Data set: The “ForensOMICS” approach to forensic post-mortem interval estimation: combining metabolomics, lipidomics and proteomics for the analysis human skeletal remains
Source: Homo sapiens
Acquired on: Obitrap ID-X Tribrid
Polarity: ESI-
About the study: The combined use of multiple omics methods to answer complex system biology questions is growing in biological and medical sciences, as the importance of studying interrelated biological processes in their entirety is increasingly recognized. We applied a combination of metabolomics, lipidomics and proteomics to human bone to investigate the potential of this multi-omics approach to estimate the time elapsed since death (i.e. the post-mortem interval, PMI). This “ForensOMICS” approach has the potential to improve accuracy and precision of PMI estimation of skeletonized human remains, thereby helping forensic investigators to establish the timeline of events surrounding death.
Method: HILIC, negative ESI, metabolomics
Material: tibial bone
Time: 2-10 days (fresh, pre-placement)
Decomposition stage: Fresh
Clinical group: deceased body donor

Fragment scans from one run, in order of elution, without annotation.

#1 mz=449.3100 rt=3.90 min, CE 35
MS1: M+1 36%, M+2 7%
72.085(100%)
117.972(79%)
233.162(84%)
290.987(93%)

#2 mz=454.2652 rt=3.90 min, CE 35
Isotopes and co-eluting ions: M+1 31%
112.985(82%)
132.161(81%)
135.828(85%)
151.880(81%)
314.235(88%)
358.396(87%)
440.177(100%)

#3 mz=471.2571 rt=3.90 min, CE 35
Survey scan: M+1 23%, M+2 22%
85.929(14%)
103.592(17%)
126.026(17%)
140.402(20%)
173.401(100%)
173.411(87%)
191.293(16%)
199.671(17%)
327.409(22%)

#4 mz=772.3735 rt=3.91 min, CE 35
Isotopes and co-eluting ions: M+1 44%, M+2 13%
100.933(72%)
107.994(19%)
115.920(51%)
139.900(24%)
143.003(23%)
153.077(25%)
155.888(25%)
158.974(100%)
171.065(23%)
383.302(25%)
462.284(51%)
477.779(32%)
594.382(49%)
726.476(52%)

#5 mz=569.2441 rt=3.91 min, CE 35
83.910(11%)
100.933(45%)
101.933(26%)
115.920(27%)
158.974(47%)
260.325(11%)
286.947(10%)
391.232(100%)
442.713(11%)
462.746(10%)
488.666(11%)
523.330(51%)

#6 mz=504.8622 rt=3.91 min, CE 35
99.013(84%)
120.924(68%)
164.926(97%)
203.171(100%)
237.755(77%)
459.323(95%)

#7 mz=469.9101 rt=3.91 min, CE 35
69.024(28%)
83.108(29%)
88.995(30%)
129.975(100%)
175.942(33%)
311.862(33%)

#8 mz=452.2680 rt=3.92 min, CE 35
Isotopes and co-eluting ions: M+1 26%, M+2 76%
67.605(15%)
76.166(16%)
78.788(16%)
80.584(16%)
84.640(17%)
114.068(14%)
119.572(15%)
152.411(19%)
173.408(100%)
174.624(16%)
182.587(18%)
213.040(17%)
260.396(16%)
412.490(18%)

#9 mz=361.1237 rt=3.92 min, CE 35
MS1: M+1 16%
61.988(100%)
86.912(8%)
186.887(8%)
273.764(8%)

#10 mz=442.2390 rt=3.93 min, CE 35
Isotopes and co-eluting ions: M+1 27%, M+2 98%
69.501(16%)
72.191(15%)
101.663(15%)
127.501(17%)
173.401(67%)
173.410(100%)
183.223(16%)
220.369(16%)
360.573(16%)
370.195(17%)

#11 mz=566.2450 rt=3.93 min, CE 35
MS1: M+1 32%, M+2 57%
100.933(100%)
115.920(47%)
138.905(5%)
158.974(100%)
185.034(5%)
274.234(4%)

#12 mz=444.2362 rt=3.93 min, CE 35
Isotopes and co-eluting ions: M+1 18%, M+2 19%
68.979(13%)
69.229(12%)
71.286(11%)
71.572(12%)
85.498(12%)
173.400(16%)
173.409(100%)
175.090(12%)
211.131(14%)
329.524(14%)

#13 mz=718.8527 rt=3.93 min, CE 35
105.925(17%)
119.374(18%)
127.688(17%)
127.805(19%)
147.275(17%)
147.293(23%)
147.302(21%)
147.312(66%)
147.321(32%)
147.330(31%)
147.339(20%)
173.402(100%)
174.956(40%)
203.377(17%)

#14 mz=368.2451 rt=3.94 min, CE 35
106.085(13%)
156.998(17%)
169.146(11%)
179.018(14%)
186.089(12%)
224.076(37%)
251.995(11%)
254.050(17%)
296.097(43%)
297.119(13%)
307.699(13%)
324.091(100%)
337.231(12%)

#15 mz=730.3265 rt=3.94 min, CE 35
100.933(44%)
106.087(31%)
109.054(28%)
115.921(63%)
132.882(25%)
140.937(28%)
145.052(25%)
158.976(100%)
389.916(25%)
462.288(79%)
552.335(45%)
594.384(90%)
678.225(26%)
684.435(91%)

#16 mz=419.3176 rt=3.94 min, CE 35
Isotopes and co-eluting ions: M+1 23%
89.024(100%)
90.012(35%)
148.956(38%)
169.853(35%)
263.870(29%)
279.773(33%)
355.982(31%)
357.281(36%)
375.272(38%)
391.031(33%)

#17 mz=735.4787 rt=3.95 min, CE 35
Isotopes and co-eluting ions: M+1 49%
96.125(19%)
106.007(26%)
136.991(30%)
143.107(84%)
188.783(35%)
193.110(39%)
208.129(35%)
255.231(57%)
321.372(40%)
463.366(45%)
621.741(38%)
687.460(41%)
735.477(100%)

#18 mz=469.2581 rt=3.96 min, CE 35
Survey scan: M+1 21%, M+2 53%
78.104(66%)
80.039(61%)
80.990(62%)
96.124(71%)
164.135(62%)
196.016(73%)
231.239(63%)
243.780(63%)
301.106(73%)
303.722(72%)
333.071(100%)

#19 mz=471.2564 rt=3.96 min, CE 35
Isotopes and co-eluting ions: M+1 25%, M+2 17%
96.054(74%)
99.963(67%)
118.899(73%)
139.006(100%)
192.778(78%)
228.888(72%)
302.717(75%)
364.837(85%)

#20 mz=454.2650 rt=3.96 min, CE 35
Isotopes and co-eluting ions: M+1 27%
98.000(85%)
106.117(99%)
124.860(81%)
392.402(100%)

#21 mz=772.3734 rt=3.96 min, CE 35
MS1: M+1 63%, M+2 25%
100.933(67%)
115.920(42%)
158.974(100%)
260.088(29%)
289.910(28%)
314.352(34%)
322.188(30%)
322.377(28%)
341.313(33%)
462.285(52%)
544.354(31%)
568.624(35%)
594.380(80%)
726.477(61%)

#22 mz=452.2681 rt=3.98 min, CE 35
68.620(13%)
71.576(14%)
88.180(14%)
89.379(14%)
112.985(16%)
130.509(14%)
145.225(13%)
173.403(100%)
173.412(19%)
278.414(16%)
319.704(15%)

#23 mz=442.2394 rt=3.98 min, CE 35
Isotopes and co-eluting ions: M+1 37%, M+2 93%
130.990(89%)
204.986(86%)
268.335(77%)
328.004(100%)
332.998(89%)

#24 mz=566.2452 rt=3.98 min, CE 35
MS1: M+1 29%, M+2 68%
83.022(15%)
84.900(17%)
100.933(100%)
115.920(42%)
116.928(19%)
142.189(17%)
158.975(97%)
251.774(18%)
382.099(17%)
517.011(18%)
532.028(18%)

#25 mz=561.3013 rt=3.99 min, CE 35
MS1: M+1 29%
112.985(100%)
131.875(58%)
209.969(59%)
236.742(55%)
264.160(48%)

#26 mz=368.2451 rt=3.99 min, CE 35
148.037(15%)
149.953(13%)
183.049(15%)
186.092(15%)
199.045(28%)
224.076(56%)
264.034(16%)
268.066(24%)
296.097(66%)
309.787(16%)
324.092(100%)

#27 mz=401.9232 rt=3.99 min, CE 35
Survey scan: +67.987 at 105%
72.424(27%)
74.429(22%)
102.563(23%)
103.772(26%)
124.587(24%)
129.975(68%)
158.620(34%)
173.402(100%)
173.411(84%)
188.924(27%)
250.036(27%)

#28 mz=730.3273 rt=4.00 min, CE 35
100.934(60%)
115.921(43%)
139.048(24%)
158.975(63%)
161.859(26%)
204.154(24%)
462.287(64%)
552.336(57%)
594.387(63%)
598.181(29%)
598.373(24%)
630.934(25%)
684.435(100%)
698.559(27%)

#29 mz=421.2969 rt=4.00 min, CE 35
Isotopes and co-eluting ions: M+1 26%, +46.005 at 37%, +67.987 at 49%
89.024(100%)
92.868(28%)
105.967(30%)
108.089(29%)
130.156(30%)
148.956(44%)
203.108(28%)
285.165(30%)
357.281(56%)

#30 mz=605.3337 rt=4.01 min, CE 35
100.933(100%)
112.985(22%)
114.072(19%)
115.920(54%)
158.974(100%)
183.823(19%)

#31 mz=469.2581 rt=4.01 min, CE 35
81.896(50%)
89.996(64%)
99.882(53%)
112.985(58%)
182.007(55%)
199.894(53%)
333.071(84%)
376.457(61%)
423.122(100%)

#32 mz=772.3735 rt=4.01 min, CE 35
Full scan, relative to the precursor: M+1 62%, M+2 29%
96.881(18%)
100.933(51%)
101.068(18%)
102.053(22%)
106.094(23%)
118.114(25%)
128.171(27%)
137.028(27%)
143.094(30%)
158.974(100%)
169.810(29%)
177.928(29%)
217.002(34%)
396.430(40%)

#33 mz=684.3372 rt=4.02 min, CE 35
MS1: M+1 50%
81.933(26%)
84.041(25%)
90.991(23%)
106.018(27%)
106.055(37%)
112.985(100%)
128.073(26%)
189.935(24%)
266.296(28%)
506.322(32%)
549.251(32%)

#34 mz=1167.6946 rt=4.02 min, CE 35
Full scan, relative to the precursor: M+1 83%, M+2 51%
110.039(14%)
156.109(16%)
184.219(19%)
189.815(19%)
196.828(18%)
255.287(20%)
373.687(22%)
422.225(25%)
551.031(22%)
830.564(32%)
847.573(20%)
1167.696(100%)

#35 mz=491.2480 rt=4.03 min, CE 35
100.933(100%)
114.900(7%)
115.920(45%)
152.059(7%)
158.975(86%)
218.088(8%)
229.809(6%)
269.857(7%)
331.266(12%)
342.310(8%)
445.351(15%)

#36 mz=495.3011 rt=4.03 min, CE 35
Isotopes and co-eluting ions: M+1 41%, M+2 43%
72.059(20%)
119.028(19%)
129.919(22%)
164.926(19%)
181.835(19%)
205.036(20%)
213.167(19%)
220.882(21%)
407.449(20%)
459.324(100%)

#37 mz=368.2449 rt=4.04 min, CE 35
129.936(14%)
144.981(15%)
156.998(16%)
158.903(13%)
159.015(12%)
198.839(14%)
199.045(15%)
224.076(38%)
268.066(23%)
296.096(56%)
324.091(100%)

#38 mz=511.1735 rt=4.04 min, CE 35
102.956(51%)
112.985(30%)
113.005(23%)
159.144(24%)
172.818(22%)
238.930(35%)
254.889(23%)
261.291(22%)
306.918(25%)
333.072(100%)
397.943(23%)
400.163(27%)
465.167(73%)
486.178(23%)

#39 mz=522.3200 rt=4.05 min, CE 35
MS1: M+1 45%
75.817(28%)
97.753(27%)
110.379(26%)
129.358(27%)
173.401(100%)
173.411(88%)
176.961(27%)
184.351(26%)
198.714(34%)
240.919(30%)

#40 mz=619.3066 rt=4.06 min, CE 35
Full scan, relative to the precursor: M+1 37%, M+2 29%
100.933(100%)
106.129(16%)
115.920(44%)
158.975(80%)
193.879(15%)
213.850(14%)
242.263(13%)
243.972(15%)
340.410(15%)
408.783(16%)
410.691(15%)

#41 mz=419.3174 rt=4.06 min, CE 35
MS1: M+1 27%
89.024(100%)
148.956(43%)
163.939(30%)
182.060(32%)
216.943(36%)
234.876(27%)
268.180(30%)
331.265(28%)
357.281(33%)
375.274(45%)
385.824(29%)

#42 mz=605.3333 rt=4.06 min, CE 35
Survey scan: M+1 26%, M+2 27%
81.001(11%)
100.933(91%)
103.906(13%)
106.101(13%)
112.985(12%)
115.920(35%)
129.166(12%)
158.975(100%)
162.122(13%)
327.825(13%)
363.876(12%)
516.365(13%)
528.946(12%)
597.064(12%)

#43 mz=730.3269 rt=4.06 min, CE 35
100.933(34%)
115.920(41%)
158.975(38%)
217.083(22%)
373.792(25%)
428.110(25%)
462.288(92%)
548.420(24%)
552.335(53%)
562.530(25%)
563.038(27%)
594.385(45%)
629.128(27%)
684.435(100%)

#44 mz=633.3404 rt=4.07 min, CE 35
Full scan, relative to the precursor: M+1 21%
145.846(88%)
191.838(96%)
225.146(94%)
503.755(100%)
516.380(99%)

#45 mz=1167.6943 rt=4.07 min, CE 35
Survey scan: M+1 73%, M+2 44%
122.044(22%)
165.042(32%)
172.173(27%)
285.319(31%)
304.895(30%)
367.952(27%)
528.011(32%)
611.788(34%)
812.814(38%)
881.093(35%)
942.698(32%)
955.857(29%)
1167.696(100%)

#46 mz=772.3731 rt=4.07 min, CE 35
100.933(100%)
101.928(25%)
105.959(25%)
110.847(21%)
114.156(21%)
115.920(62%)
123.910(27%)
140.141(24%)
158.974(100%)
220.142(31%)
262.913(29%)
287.775(31%)
594.378(59%)
726.474(62%)

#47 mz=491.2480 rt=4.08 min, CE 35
86.098(9%)
100.933(100%)
114.948(8%)
115.920(64%)
158.974(83%)
208.232(9%)
235.730(9%)
289.974(9%)
312.956(8%)
331.265(18%)
445.353(22%)
454.775(9%)
478.769(9%)

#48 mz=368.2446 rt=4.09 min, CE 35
137.957(17%)
179.019(19%)
181.034(17%)
183.049(24%)
199.045(35%)
224.076(76%)
251.090(17%)
268.065(21%)
296.097(65%)
324.091(100%)

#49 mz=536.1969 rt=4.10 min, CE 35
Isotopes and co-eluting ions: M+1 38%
78.108(30%)
93.857(32%)
158.975(40%)
161.167(36%)
201.077(32%)
225.998(59%)
274.786(33%)
358.094(100%)
490.192(68%)

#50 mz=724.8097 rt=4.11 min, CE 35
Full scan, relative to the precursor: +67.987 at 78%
106.131(61%)
112.986(73%)
132.076(56%)
248.900(100%)
252.776(58%)
269.852(52%)
278.924(50%)
283.347(50%)
387.150(54%)
452.862(80%)
666.873(66%)

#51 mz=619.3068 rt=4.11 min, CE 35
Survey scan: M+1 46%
100.933(90%)
115.920(41%)
118.053(26%)
158.975(100%)
180.207(25%)
229.954(19%)
300.925(22%)
333.917(22%)
517.021(23%)
582.616(25%)

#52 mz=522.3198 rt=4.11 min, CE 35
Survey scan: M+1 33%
76.895(100%)
103.076(85%)
226.121(87%)
261.097(93%)
268.884(95%)
300.347(99%)
389.201(98%)
425.751(89%)

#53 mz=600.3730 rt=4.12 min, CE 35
99.879(70%)
117.988(69%)
232.883(83%)
246.205(73%)
336.964(75%)
366.980(77%)
482.281(87%)
554.368(100%)

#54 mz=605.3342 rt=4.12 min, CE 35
100.933(61%)
115.920(51%)
124.873(16%)
132.899(14%)
158.975(100%)
235.228(14%)
268.969(13%)
295.012(15%)
442.791(14%)
474.395(13%)

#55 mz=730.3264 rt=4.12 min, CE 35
100.934(54%)
115.921(47%)
134.961(23%)
153.885(20%)
158.976(64%)
459.076(22%)
462.287(74%)
552.339(69%)
594.387(81%)
684.435(100%)

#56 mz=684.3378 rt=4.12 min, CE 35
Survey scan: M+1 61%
112.985(100%)
431.174(36%)
470.497(39%)
506.323(42%)
638.416(41%)
650.583(33%)

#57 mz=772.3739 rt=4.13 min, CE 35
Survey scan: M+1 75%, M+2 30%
97.999(22%)
100.933(87%)
103.095(22%)
109.990(21%)
115.920(55%)
158.974(100%)
160.980(29%)
201.041(32%)
209.875(34%)
420.920(39%)
453.678(41%)
462.283(56%)
594.379(57%)
726.476(54%)

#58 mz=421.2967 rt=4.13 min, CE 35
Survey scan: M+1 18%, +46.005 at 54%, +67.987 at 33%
89.024(100%)
105.945(28%)
148.956(42%)
170.882(27%)
213.223(26%)
216.943(35%)
245.113(27%)
272.845(25%)
296.024(26%)
321.292(26%)
357.281(43%)
360.761(25%)
375.274(34%)

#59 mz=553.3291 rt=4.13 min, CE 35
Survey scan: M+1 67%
100.026(52%)
146.045(60%)
158.975(100%)
454.557(60%)

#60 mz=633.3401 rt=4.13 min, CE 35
87.991(74%)
88.069(77%)
100.011(88%)
270.926(79%)
296.098(100%)
325.312(77%)
417.858(80%)
506.843(81%)

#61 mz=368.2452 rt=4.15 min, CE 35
106.066(15%)
156.998(18%)
183.049(18%)
199.044(40%)
224.076(47%)
251.896(11%)
264.033(13%)
268.066(21%)
272.915(11%)
296.097(90%)
324.092(100%)
326.909(11%)

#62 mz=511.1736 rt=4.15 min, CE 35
93.009(19%)
102.956(96%)
140.053(22%)
213.149(20%)
218.883(22%)
225.823(22%)
293.929(23%)
306.918(27%)
315.062(37%)
333.071(100%)
363.835(26%)
396.857(29%)
417.111(21%)
465.168(71%)

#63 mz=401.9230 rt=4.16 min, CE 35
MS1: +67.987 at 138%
125.030(45%)
129.975(100%)
161.054(47%)
227.782(47%)

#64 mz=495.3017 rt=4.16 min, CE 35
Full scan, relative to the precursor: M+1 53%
191.963(96%)
231.105(95%)
303.284(100%)
359.422(97%)

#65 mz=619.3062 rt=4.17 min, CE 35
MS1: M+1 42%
88.984(20%)
99.009(21%)
100.933(88%)
115.920(61%)
158.975(100%)
201.166(20%)
314.339(22%)
400.925(23%)

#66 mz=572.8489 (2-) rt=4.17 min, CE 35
123.601(13%)
126.524(13%)
147.287(16%)
147.296(21%)
147.306(26%)
147.315(58%)
147.324(20%)
147.333(21%)
150.494(14%)
173.407(100%)
204.802(14%)
455.213(15%)
496.492(18%)
638.510(21%)

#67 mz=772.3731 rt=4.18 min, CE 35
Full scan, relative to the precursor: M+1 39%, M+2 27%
100.933(72%)
112.985(23%)
115.920(52%)
124.122(26%)
158.975(90%)
233.246(26%)
254.276(27%)
317.359(27%)
335.049(31%)
445.091(29%)
462.285(58%)
505.660(31%)
594.381(100%)
674.794(32%)

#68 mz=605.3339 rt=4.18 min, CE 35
99.024(26%)
100.933(92%)
105.949(24%)
112.986(26%)
115.920(100%)
158.974(98%)
182.951(24%)
197.237(28%)
231.287(23%)
257.736(25%)
257.829(26%)
458.026(23%)
538.760(26%)
568.842(27%)

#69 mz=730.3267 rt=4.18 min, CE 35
100.934(61%)
115.921(37%)
158.976(55%)
159.866(20%)
164.794(20%)
200.916(21%)
259.947(27%)
427.843(21%)
433.962(25%)
462.289(92%)
552.339(60%)
594.387(72%)
607.498(20%)
684.435(100%)

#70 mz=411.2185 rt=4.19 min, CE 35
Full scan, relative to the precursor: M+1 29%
78.918(15%)
99.081(11%)
104.959(12%)
147.983(12%)
186.187(17%)
411.219(100%)

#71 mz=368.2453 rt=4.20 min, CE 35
106.070(11%)
113.004(9%)
156.998(15%)
181.034(12%)
183.050(18%)
186.804(9%)
199.044(33%)
200.786(9%)
224.076(48%)
226.019(12%)
264.034(12%)
268.066(23%)
296.097(64%)
324.092(100%)

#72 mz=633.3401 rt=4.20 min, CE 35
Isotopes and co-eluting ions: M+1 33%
179.967(86%)
275.981(91%)
429.908(82%)
590.575(100%)

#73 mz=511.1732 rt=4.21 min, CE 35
100.035(18%)
102.956(65%)
106.110(17%)
112.985(24%)
200.066(15%)
225.999(22%)
238.930(20%)
260.881(25%)
306.917(24%)
315.061(32%)
322.005(15%)
333.071(100%)
380.452(16%)
465.168(61%)

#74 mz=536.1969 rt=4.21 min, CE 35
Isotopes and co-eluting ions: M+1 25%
180.102(24%)
225.999(45%)
262.813(25%)
339.325(92%)
358.095(100%)
366.312(25%)
490.194(51%)

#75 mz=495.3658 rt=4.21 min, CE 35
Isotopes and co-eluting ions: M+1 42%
102.882(19%)
135.020(20%)
142.979(19%)
180.078(100%)
181.087(17%)
187.056(17%)
351.929(21%)
417.446(16%)
451.930(22%)

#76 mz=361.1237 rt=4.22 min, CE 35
61.988(100%)
74.969(9%)
86.058(8%)
108.115(7%)
147.977(8%)
159.203(8%)
221.156(8%)
242.887(10%)

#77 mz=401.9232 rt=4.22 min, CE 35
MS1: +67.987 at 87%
63.068(31%)
68.961(30%)
87.071(29%)
107.021(31%)
119.911(36%)
128.075(36%)
129.975(100%)
387.229(32%)

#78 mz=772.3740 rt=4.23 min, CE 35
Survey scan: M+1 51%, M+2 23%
90.041(9%)
100.933(67%)
110.044(11%)
111.087(13%)
115.920(33%)
141.952(15%)
158.974(100%)
167.937(16%)
285.303(21%)
462.285(50%)
594.381(60%)
598.915(22%)
640.740(22%)
726.479(55%)

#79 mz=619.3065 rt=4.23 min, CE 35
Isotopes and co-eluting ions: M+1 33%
96.862(25%)
100.933(100%)
115.920(38%)
158.975(71%)
202.119(29%)
482.365(29%)

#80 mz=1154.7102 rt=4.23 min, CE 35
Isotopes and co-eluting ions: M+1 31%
117.013(15%)
126.884(18%)
131.034(18%)
133.930(16%)
145.949(17%)
147.062(17%)
370.254(27%)
395.124(23%)
447.064(22%)
518.756(27%)
979.415(26%)
1154.710(100%)

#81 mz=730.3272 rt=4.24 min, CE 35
89.980(15%)
100.933(46%)
106.060(18%)
115.921(43%)
134.999(16%)
158.976(51%)
159.161(14%)
223.212(16%)
462.287(64%)
552.339(87%)
594.385(31%)
650.928(19%)
684.436(100%)

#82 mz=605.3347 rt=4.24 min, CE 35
100.933(100%)
115.920(61%)
158.975(92%)
185.972(18%)
198.095(20%)
255.001(21%)
266.920(20%)
267.853(18%)
310.165(21%)
322.266(19%)
329.763(19%)
498.325(18%)

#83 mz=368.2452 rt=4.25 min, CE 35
62.988(10%)
79.082(10%)
114.951(9%)
156.998(16%)
183.049(12%)
199.044(27%)
201.790(11%)
218.126(11%)
224.076(62%)
268.065(28%)
296.096(51%)
311.675(11%)
319.860(10%)
324.091(100%)

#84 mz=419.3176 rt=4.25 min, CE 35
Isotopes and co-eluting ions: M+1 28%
73.977(21%)
89.024(100%)
130.120(26%)
148.956(36%)
216.943(37%)
284.929(31%)
357.282(48%)
405.158(24%)

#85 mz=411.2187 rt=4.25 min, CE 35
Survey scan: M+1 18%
116.928(32%)
126.852(21%)
140.866(20%)
198.199(22%)
254.007(20%)
290.984(20%)
355.195(22%)
411.218(100%)

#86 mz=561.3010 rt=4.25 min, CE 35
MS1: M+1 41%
112.985(100%)
117.111(36%)
157.053(43%)
170.114(39%)
257.044(36%)
322.234(44%)
425.863(40%)

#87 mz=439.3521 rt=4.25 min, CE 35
106.107(83%)
155.122(100%)
232.082(99%)
319.292(93%)

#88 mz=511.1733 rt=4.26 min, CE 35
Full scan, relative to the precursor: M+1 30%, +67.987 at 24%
102.956(43%)
112.985(21%)
187.200(19%)
238.930(27%)
304.088(18%)
306.856(28%)
315.060(24%)
333.072(80%)
465.168(100%)

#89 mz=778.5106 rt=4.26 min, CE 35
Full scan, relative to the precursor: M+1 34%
86.088(6%)
94.071(6%)
98.852(7%)
101.966(6%)
110.895(7%)
281.967(10%)
778.510(100%)

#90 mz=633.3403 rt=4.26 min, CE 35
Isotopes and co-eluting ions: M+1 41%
106.043(100%)
142.087(81%)
145.891(77%)
162.797(84%)

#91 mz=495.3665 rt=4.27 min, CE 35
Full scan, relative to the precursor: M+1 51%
75.917(70%)
162.098(64%)
180.078(100%)
198.059(71%)
209.266(68%)
214.046(76%)
301.332(70%)
398.871(77%)
495.369(98%)
